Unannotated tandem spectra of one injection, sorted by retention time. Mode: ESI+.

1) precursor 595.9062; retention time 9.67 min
{"ms2": [[134.089,34],[144.072,44],[166.096,38],[177.111,48],[286.208,35],[309.208,38],[377.207,48],[380.295,41],[424.335,44],[534.886,35],[587.410,100],[587.481,37],[587.905,45],[588.414,54],[593.514,36],[593.591,46],[593.937,48],[594.388,35]]}

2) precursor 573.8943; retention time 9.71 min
{"ms2": [[177.110,33],[210.116,19],[232.127,33],[276.159,41],[341.342,26],[358.272,29],[385.367,20],[408.153,19],[439.761,33],[461.222,18],[513.421,19],[523.174,19],[562.924,44],[563.415,28],[565.397,100],[565.898,67],[571.429,24],[571.944,32]]}

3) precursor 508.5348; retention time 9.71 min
{"ms2": [[88.081,76],[184.887,72],[188.104,84],[210.922,66],[256.268,69],[271.149,82],[284.299,67],[298.173,76],[352.356,87],[366.026,69],[421.221,73],[441.767,81],[465.402,61],[473.455,61],[475.792,66],[492.546,100],[494.571,61],[498.442,61]]}

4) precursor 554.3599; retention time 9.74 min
{"ms2": [[117.091,36],[120.870,41],[133.084,67],[177.119,34],[188.102,35],[279.695,40],[341.332,39],[369.261,33],[376.662,40],[402.289,33],[417.747,34],[536.995,35],[543.881,53],[544.390,36],[547.881,33],[551.350,82],[551.895,63],[552.359,100]]}

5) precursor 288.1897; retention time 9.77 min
{"ms2": [[49.038,28],[116.107,20],[132.096,29],[143.011,21],[146.059,21],[175.063,88],[176.072,29],[180.084,20],[186.059,31],[187.055,20],[188.072,25],[201.937,24],[202.087,23],[203.814,18],[217.205,18],[286.179,100],[286.272,22],[286.315,18]]}

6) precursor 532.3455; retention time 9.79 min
{"ms2": [[156.177,26],[164.100,28],[166.097,30],[210.113,28],[243.150,25],[273.135,31],[296.173,26],[310.235,31],[314.741,26],[363.154,35],[395.225,46],[521.372,33],[521.856,33],[522.360,29],[529.303,29],[529.813,30],[530.384,43],[530.523,100]]}

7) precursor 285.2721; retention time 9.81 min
{"ms2": [[71.027,34],[106.916,37],[147.068,68],[151.096,43],[153.127,31],[159.133,32],[174.053,54],[175.061,85],[177.158,37],[184.109,32],[186.057,100],[187.059,40],[187.167,35],[191.173,54],[201.082,33],[215.192,30],[243.228,32],[265.255,32]]}

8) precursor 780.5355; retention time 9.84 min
{"ms2": [[146.980,62],[238.233,41],[344.132,33],[378.123,25],[432.257,32],[434.189,100],[435.195,90],[459.250,29],[467.243,26],[490.248,81],[510.338,26],[546.308,48],[548.301,27],[575.502,37],[577.512,26],[579.143,26],[597.482,35],[778.483,25]]}

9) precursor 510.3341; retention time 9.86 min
{"ms2": [[167.096,5],[188.106,16],[227.209,6],[232.128,8],[254.141,5],[256.262,9],[298.170,5],[358.268,6],[358.788,5],[406.134,5],[441.293,5],[493.444,5],[499.356,12],[499.853,16],[507.328,18],[507.861,9],[508.344,9],[508.544,100]]}

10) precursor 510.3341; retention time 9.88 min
{"ms2": [[166.089,9],[177.113,8],[188.106,16],[210.114,9],[232.131,5],[254.143,5],[276.150,7],[373.211,7],[373.716,11],[374.212,5],[499.355,23],[499.855,19],[500.358,7],[500.851,8],[507.327,11],[507.865,15],[508.366,12],[508.543,100]]}

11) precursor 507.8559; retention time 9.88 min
{"ms2": [[177.109,20],[210.113,30],[221.142,21],[276.156,47],[342.193,22],[356.305,20],[358.268,20],[358.773,20],[373.215,61],[373.715,43],[377.211,30],[380.788,37],[385.366,30],[477.838,27],[497.369,38],[499.354,82],[499.854,100],[500.362,40]]}

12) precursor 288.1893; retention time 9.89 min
{"ms2": [[85.924,22],[98.120,20],[129.054,21],[140.105,42],[144.103,19],[147.124,20],[160.134,19],[174.053,20],[175.062,91],[186.053,32],[189.077,21],[202.090,19],[222.801,21],[254.261,20],[268.270,20],[273.221,30],[286.090,21],[286.177,100]]}

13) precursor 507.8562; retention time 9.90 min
{"ms2": [[199.092,56],[210.112,39],[232.139,43],[276.163,46],[297.027,39],[297.318,40],[298.163,43],[301.215,46],[373.220,41],[374.715,45],[417.228,43],[433.226,40],[437.238,61],[485.985,44],[493.411,40],[499.360,100],[499.859,43],[505.309,40]]}

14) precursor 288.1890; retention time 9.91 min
{"ms2": [[140.107,17],[144.041,16],[147.119,18],[175.061,53],[186.052,25],[187.064,20],[188.072,33],[189.083,19],[202.088,24],[218.115,17],[219.174,19],[254.185,20],[254.912,22],[273.214,59],[284.098,17],[286.151,22],[286.181,100],[286.298,17]]}

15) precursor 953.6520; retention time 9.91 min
{"ms2": [[133.084,81],[169.209,59],[303.217,58],[320.127,67],[348.130,59],[404.324,65],[449.427,75],[478.243,61],[520.416,80],[576.503,75],[597.404,58],[694.588,72],[757.518,61],[813.863,61],[921.390,59],[949.718,88],[950.682,100],[951.632,65]]}

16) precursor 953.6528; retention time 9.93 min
{"ms2": [[133.088,55],[173.077,78],[184.071,55],[198.974,51],[200.946,48],[379.204,48],[441.887,57],[480.211,56],[498.917,66],[526.328,47],[640.828,53],[728.329,53],[759.961,47],[760.490,84],[761.496,66],[817.840,53],[949.724,100],[951.730,52]]}

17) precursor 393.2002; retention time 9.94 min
{"ms2": [[94.988,100],[132.990,96],[182.907,84],[200.019,70],[256.261,82],[265.962,98],[347.139,88],[350.342,98],[391.098,72],[391.281,74]]}

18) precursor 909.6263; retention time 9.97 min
{"ms2": [[133.086,61],[162.958,57],[177.114,66],[365.323,66],[430.922,54],[495.368,56],[552.320,57],[555.776,61],[600.009,62],[641.977,91],[668.527,54],[735.484,58],[761.482,56],[769.592,56],[831.607,58],[890.031,57],[905.688,82],[906.514,100]]}

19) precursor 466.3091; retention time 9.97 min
{"ms2": [[131.070,31],[144.084,42],[155.100,34],[232.134,54],[276.167,32],[284.179,32],[305.140,33],[329.188,68],[355.704,33],[363.261,36],[421.315,37],[428.271,36],[455.328,92],[455.836,34],[463.278,85],[463.314,100],[463.772,53],[464.281,63]]}

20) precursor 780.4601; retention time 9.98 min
{"ms2": [[146.986,69],[163.022,60],[200.961,76],[220.939,60],[240.916,62],[265.254,69],[271.075,56],[273.188,73],[353.291,63],[377.215,62],[434.191,100],[491.268,73],[497.705,60],[546.323,77],[587.216,57],[597.488,65],[777.586,56],[778.494,83]]}

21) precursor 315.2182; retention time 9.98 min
{"ms2": [[132.983,34],[135.008,33],[147.071,36],[162.055,39],[174.126,31],[175.070,31],[179.132,43],[185.074,33],[233.813,39],[249.904,39],[252.131,30],[275.098,39],[277.202,31],[296.340,38],[313.203,31],[313.229,45],[313.356,100],[313.391,34]]}

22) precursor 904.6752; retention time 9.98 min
{"ms2": [[89.060,11],[106.048,15],[124.951,12],[133.085,17],[184.071,13],[221.141,12],[226.953,13],[450.901,11],[498.900,12],[596.403,11],[599.488,15],[632.814,12],[668.898,13],[738.493,15],[739.519,18],[762.486,11],[900.593,12],[904.688,100]]}

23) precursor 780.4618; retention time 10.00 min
{"ms2": [[127.082,37],[146.980,57],[226.950,55],[243.961,30],[244.115,46],[268.113,42],[373.876,33],[425.282,31],[432.260,34],[434.189,100],[435.205,47],[490.248,68],[536.258,42],[566.285,38],[575.503,54],[598.485,69],[622.343,37],[777.451,36]]}

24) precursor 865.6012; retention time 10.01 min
{"ms2": [[135.003,54],[226.955,96],[269.859,54],[285.075,50],[340.051,50],[417.289,56],[430.166,55],[441.231,65],[472.897,55],[522.501,60],[550.488,65],[560.095,51],[717.011,64],[760.501,85],[764.549,72],[783.292,64],[861.533,76],[862.723,100]]}

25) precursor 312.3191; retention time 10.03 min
{"ms2": [[103.039,95],[130.948,68],[131.950,67],[137.878,59],[187.153,83],[199.066,65],[199.168,100],[200.073,56],[200.095,68],[217.035,56],[225.114,67],[226.945,56],[235.016,98],[268.729,68],[271.867,62],[296.323,60],[310.316,63]]}

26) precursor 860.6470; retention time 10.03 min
{"ms2": [[133.094,94],[177.108,69],[226.936,74],[226.956,77],[270.009,74],[315.879,71],[327.223,74],[355.234,71],[391.401,71],[405.268,71],[447.375,79],[453.519,82],[495.315,73],[567.437,79],[629.409,85],[755.874,82],[792.491,94],[843.627,100]]}

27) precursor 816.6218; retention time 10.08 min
{"ms2": [[123.125,28],[128.950,32],[158.967,23],[184.068,24],[233.174,25],[258.185,28],[266.036,24],[270.978,28],[295.198,30],[306.211,25],[575.501,36],[576.499,28],[577.522,100],[578.468,27],[578.523,58],[578.573,26],[643.258,30],[813.511,24]]}

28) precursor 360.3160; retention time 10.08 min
{"ms2": [[98.106,41],[119.094,32],[143.026,36],[158.972,47],[171.849,29],[175.065,31],[199.944,36],[221.129,29],[226.953,46],[264.937,36],[305.109,30],[307.260,31],[312.335,29],[333.860,34],[341.274,32],[341.302,80],[343.207,30],[358.229,100]]}

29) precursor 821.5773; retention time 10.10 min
{"ms2": [[148.071,32],[165.163,25],[188.044,24],[206.198,23],[219.209,36],[295.273,31],[373.183,22],[487.345,21],[536.369,25],[575.507,21],[577.522,100],[578.519,58],[579.521,29],[707.548,25],[784.935,24],[817.649,33],[818.635,22],[819.625,41]]}

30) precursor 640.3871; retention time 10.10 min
{"ms2": [[115.053,46],[170.124,48],[210.103,55],[218.094,38],[226.100,39],[231.092,59],[232.103,44],[240.118,78],[241.121,100],[273.125,40],[320.130,63],[347.162,46],[349.179,40],[391.181,52],[399.276,68],[408.198,90],[632.739,42],[638.384,44]]}

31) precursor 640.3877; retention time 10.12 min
{"ms2": [[212.118,24],[216.080,24],[227.117,25],[232.139,26],[235.104,24],[240.112,93],[241.120,53],[242.122,53],[301.139,39],[301.712,26],[351.192,27],[399.285,35],[445.706,24],[547.338,35],[552.506,27],[593.363,56],[617.856,30],[638.383,100]]}

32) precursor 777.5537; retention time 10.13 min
{"ms2": [[155.988,15],[185.212,15],[187.003,19],[188.044,15],[244.110,15],[261.247,16],[360.321,18],[376.204,19],[434.188,22],[441.295,100],[442.298,23],[490.250,26],[491.255,22],[536.249,23],[546.317,15],[583.484,15],[622.339,15],[623.383,16]]}

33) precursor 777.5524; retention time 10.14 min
{"ms2": [[244.117,46],[378.133,36],[385.227,43],[409.155,38],[413.269,35],[434.185,63],[441.297,100],[442.302,51],[490.256,85],[538.259,36],[546.306,38],[756.583,42],[773.618,69],[774.514,53],[774.614,64],[775.421,39],[775.460,61],[775.522,39]]}

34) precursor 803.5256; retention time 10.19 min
{"ms2": [[108.090,8],[189.013,9],[195.000,7],[204.161,8],[226.953,10],[305.971,8],[380.868,7],[413.267,100],[414.266,21],[415.216,8],[415.245,9],[415.274,10],[416.278,7],[458.951,8],[463.194,7],[464.952,7],[563.504,8],[733.546,15]]}

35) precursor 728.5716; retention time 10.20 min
{"ms2": [[184.073,73],[185.071,41],[262.865,38],[311.287,43],[430.939,38],[455.348,49],[522.483,45],[535.125,38],[553.485,38],[565.538,42],[589.513,49],[590.431,44],[590.510,42],[610.062,45],[648.694,40],[711.558,100],[712.559,47],[726.513,80]]}

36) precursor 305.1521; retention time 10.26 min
{"ms2": [[135.005,46],[193.026,37],[207.073,43],[231.081,47],[287.194,48],[302.136,35],[303.098,100],[303.144,68]]}

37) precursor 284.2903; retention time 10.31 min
{"ms2": [[79.095,7],[83.876,7],[97.911,8],[133.083,8],[146.058,7],[161.060,8],[162.807,14],[174.057,7],[174.078,10],[175.061,12],[186.054,12],[188.063,7],[214.036,10],[218.120,8],[226.857,10],[236.729,9],[241.004,10],[284.294,100]]}

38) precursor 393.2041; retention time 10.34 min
{"ms2": [[144.901,7],[149.032,9],[209.111,7],[216.955,7],[257.041,6],[263.897,8],[270.087,9],[310.914,7],[325.075,6],[335.314,7],[345.986,7],[349.318,7],[358.812,7],[376.113,9],[389.163,7],[390.314,7],[391.189,11],[393.207,100]]}

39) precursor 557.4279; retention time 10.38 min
{"ms2": [[135.005,3],[167.108,4],[216.925,4],[226.947,4],[273.147,5],[312.925,4],[371.226,6],[373.174,3],[423.873,3],[463.989,3],[492.315,4],[496.536,4],[509.552,3],[514.628,4],[541.327,4],[555.379,7],[555.434,6],[557.436,100]]}

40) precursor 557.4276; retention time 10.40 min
{"ms2": [[128.950,68],[158.959,85],[165.111,82],[177.119,81],[221.054,65],[243.029,64],[315.224,64],[374.899,71],[387.802,64],[387.920,88],[388.355,65],[491.795,72],[507.042,67],[509.542,67],[513.348,75],[530.975,65],[551.500,89],[555.383,100]]}

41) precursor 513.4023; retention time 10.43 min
{"ms2": [[161.098,47],[194.972,39],[200.856,41],[205.082,39],[242.927,47],[262.242,41],[264.933,41],[265.964,40],[289.082,37],[327.198,41],[332.907,41],[362.924,38],[373.236,53],[404.987,40],[409.227,43],[453.947,38],[511.349,100],[511.659,55]]}

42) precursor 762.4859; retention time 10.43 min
{"ms2": [[90.107,13],[167.980,14],[184.073,95],[185.073,12],[327.226,30],[413.206,16],[441.237,14],[442.241,15],[474.932,15],[495.026,13],[506.265,19],[507.267,19],[718.439,13],[758.563,22],[759.457,18],[759.569,17],[760.485,100],[760.583,17]]}

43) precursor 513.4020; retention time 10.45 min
{"ms2": [[135.005,49],[139.081,50],[143.991,60],[154.085,56],[226.953,48],[228.945,48],[229.858,47],[271.984,59],[285.306,59],[306.893,50],[307.979,55],[309.997,58],[493.403,49],[503.822,61],[505.256,51],[510.319,58],[510.564,49],[511.353,100]]}

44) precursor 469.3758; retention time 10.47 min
{"ms2": [[118.040,93],[151.113,44],[158.961,43],[183.122,47],[217.105,45],[219.076,38],[227.229,43],[234.229,41],[259.121,42],[265.959,100],[267.094,40],[303.678,44],[399.842,40],[416.123,53],[427.287,85],[428.277,42],[466.307,40],[467.201,64]]}

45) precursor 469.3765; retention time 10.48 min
{"ms2": [[69.948,48],[122.098,37],[147.080,36],[177.111,34],[253.006,36],[265.959,100],[283.178,35],[290.695,34],[299.132,49],[348.070,34],[427.279,76],[447.791,39],[452.426,34],[464.801,40],[467.232,42],[467.279,34],[467.326,94],[467.387,39]]}

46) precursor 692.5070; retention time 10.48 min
{"ms2": [[95.086,9],[152.157,9],[239.236,18],[280.270,12],[282.278,8],[311.300,8],[377.199,9],[433.888,8],[481.236,8],[549.485,52],[550.489,37],[551.500,100],[552.505,28],[653.318,8],[689.561,12],[690.510,23],[690.558,12],[692.516,24]]}

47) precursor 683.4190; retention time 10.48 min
{"ms2": [[203.990,64],[232.782,59],[243.116,67],[271.004,75],[302.247,67],[342.237,100],[469.204,62],[471.292,64],[473.287,63],[521.332,60],[539.441,63],[539.480,60],[593.393,70],[614.354,89],[615.548,60],[623.885,67],[658.001,74],[681.483,92]]}

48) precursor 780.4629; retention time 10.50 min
{"ms2": [[184.852,23],[244.107,28],[256.917,22],[376.200,22],[378.135,31],[401.208,19],[404.915,20],[433.515,19],[434.188,89],[435.192,26],[480.202,23],[490.252,100],[491.255,34],[533.441,21],[546.316,27],[567.284,36],[575.507,25],[619.375,19]]}

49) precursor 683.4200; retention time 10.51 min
{"ms2": [[129.985,9],[135.007,10],[135.093,10],[163.967,11],[168.914,10],[189.091,9],[197.928,9],[218.073,9],[261.173,10],[283.266,10],[311.292,10],[340.360,94],[341.359,100],[342.366,25],[362.341,10],[595.275,10],[617.840,10],[681.314,10]]}

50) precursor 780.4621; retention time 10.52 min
{"ms2": [[244.107,32],[284.919,15],[293.190,17],[347.090,22],[376.200,19],[378.120,19],[434.189,82],[435.193,23],[441.294,100],[442.299,24],[442.371,15],[490.254,45],[491.246,16],[510.229,16],[536.255,16],[546.314,27],[592.328,17],[711.431,18]]}

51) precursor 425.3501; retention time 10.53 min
{"ms2": [[147.994,81],[177.879,55],[185.990,61],[221.078,74],[227.187,58],[246.959,65],[281.137,52],[281.918,100],[285.037,65],[338.126,59],[352.229,52],[354.267,51],[357.198,68],[363.328,62],[404.839,70],[418.338,67],[422.458,71],[423.195,58]]}

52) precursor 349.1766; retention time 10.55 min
{"ms2": [[107.970,43],[160.133,52],[218.180,54],[230.016,53],[283.980,40],[285.004,61],[298.977,48],[308.157,42],[313.923,49],[317.260,42],[329.175,48],[331.261,55],[333.660,44],[347.117,42],[347.171,100],[347.206,49],[347.273,35]]}

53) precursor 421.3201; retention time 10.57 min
{"ms2": [[90.982,44],[149.027,100],[197.000,43],[226.955,51],[239.140,43],[270.978,43],[272.303,41],[297.208,40],[301.111,41],[338.123,45],[361.957,49],[385.206,48],[398.936,42],[399.334,56],[419.146,61],[419.186,47],[419.271,77],[419.752,61]]}

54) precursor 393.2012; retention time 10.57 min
{"ms2": [[120.988,51],[124.991,69],[149.019,67],[150.024,65],[150.869,84],[158.967,56],[187.941,60],[251.082,69],[262.249,55],[280.954,68],[281.161,60],[292.262,53],[333.151,56],[333.235,53],[335.239,64],[344.032,55],[390.107,63],[391.206,100]]}

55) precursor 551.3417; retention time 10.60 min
{"ms2": [[95.083,68],[117.003,70],[129.054,95],[135.008,86],[215.101,83],[288.201,76],[297.301,83],[298.352,67],[312.036,68],[349.925,87],[399.223,86],[465.247,67],[483.282,70],[496.813,70],[524.910,78],[548.855,100],[549.339,68],[549.559,76]]}

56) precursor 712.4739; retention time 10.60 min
{"ms2": [[90.978,5],[107.087,4],[123.114,7],[158.968,7],[164.009,8],[237.219,13],[247.241,7],[263.255,5],[280.262,6],[311.295,4],[412.357,4],[550.497,4],[571.473,5],[575.503,100],[576.508,11],[577.514,7],[709.486,5],[710.459,7]]}

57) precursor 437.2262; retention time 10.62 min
{"ms2": [[149.022,36],[161.814,36],[205.072,40],[219.204,39],[237.214,48],[252.877,37],[255.154,47],[259.117,53],[260.126,48],[299.046,40],[300.149,36],[301.121,100],[304.973,57],[371.092,41],[403.364,40],[434.279,47],[435.246,50],[435.303,36]]}

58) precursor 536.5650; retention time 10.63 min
{"ms2": [[142.161,62],[153.984,55],[190.146,55],[206.196,58],[265.957,85],[267.964,78],[270.331,57],[275.178,66],[282.273,62],[284.296,57],[304.977,66],[315.225,57],[371.011,61],[452.004,100],[467.224,57],[486.529,58],[494.539,69],[520.579,86]]}

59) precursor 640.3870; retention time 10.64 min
{"ms2": [[136.078,16],[158.962,16],[195.092,27],[226.102,15],[232.096,19],[240.113,100],[241.118,47],[242.129,17],[339.156,17],[379.159,18],[399.281,15],[442.192,19],[495.442,15],[496.435,16],[497.449,18],[569.326,15],[570.322,16],[638.387,49]]}

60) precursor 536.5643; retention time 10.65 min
{"ms2": [[122.096,63],[136.110,53],[140.043,52],[157.810,47],[182.186,47],[226.949,86],[232.100,48],[265.965,100],[271.152,55],[281.057,56],[297.359,58],[401.939,49],[408.206,47],[494.535,66],[496.317,54],[520.573,78],[521.594,56],[533.365,85]]}

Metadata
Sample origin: Pseudomonas
MS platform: maXis
Preparation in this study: Bacterial cultures extracted with ethyl acetate or methanol; LC-MS on a maXis qTOF.
Extract: methanol
Dataset: Pseudomonas Isolates HumanLung CF
Accession: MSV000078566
